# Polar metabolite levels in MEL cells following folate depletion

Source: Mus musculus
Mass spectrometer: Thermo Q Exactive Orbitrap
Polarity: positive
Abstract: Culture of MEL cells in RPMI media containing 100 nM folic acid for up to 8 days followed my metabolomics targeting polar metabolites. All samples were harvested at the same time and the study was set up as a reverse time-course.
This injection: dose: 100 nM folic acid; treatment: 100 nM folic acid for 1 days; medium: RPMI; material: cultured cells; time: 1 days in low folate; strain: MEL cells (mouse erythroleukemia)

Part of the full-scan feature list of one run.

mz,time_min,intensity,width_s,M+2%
88.022,4.45,2.4e5,29,-
647.458,4.45,1.5e5,230,-
190.126,4.45,1.0e5,64,-
260.160,4.45,8.9e4,34,-
250.180,4.45,8.2e4,15,-
291.172,4.45,7.4e4,32,-
223.107,4.45,7.3e4,16,-
143.040,4.45,7.1e4,15,-
137.065,4.45,6.5e4,10,-
425.931,4.45,5.8e4,3,-
153.051,4.45,5.8e4,13,-
246.170,4.45,5.7e4,9,-
191.048,4.47,5.2e5,34,-
90.055,4.47,6.7e4,45,-
242.100,4.49,4.5e5,42,-
136.023,4.49,1.8e5,25,-
135.030,4.49,1.2e5,29,-
174.077,4.49,1.2e5,17,-
178.053,4.49,8.8e4,26,-
198.112,4.49,8.3e4,61,-
361.208,4.49,8.0e4,48,-
228.123,4.49,7.4e4,66,-
268.103,4.49,6.4e4,17,-
209.154,4.49,5.9e4,9,-
280.162,4.49,5.6e4,10,-
326.196,4.49,5.6e4,7,-
369.149,4.50,1.4e5,35,-
218.139,4.52,5.3e5,23,-
298.114,4.52,4.2e5,32,-
196.083,4.52,3.4e5,19,-
178.072,4.52,1.5e5,22,-
265.175,4.52,1.2e5,33,-
308.043,4.52,8.8e4,84,-
425.931,4.52,8.7e4,4,-
354.124,4.52,6.4e4,113,-
324.091,4.52,5.8e4,35,-
242.175,4.52,5.8e4,12,-
254.211,4.52,5.6e4,7,-
180.102,4.54,6.7e4,12,-
203.183,4.54,5.6e4,17,-
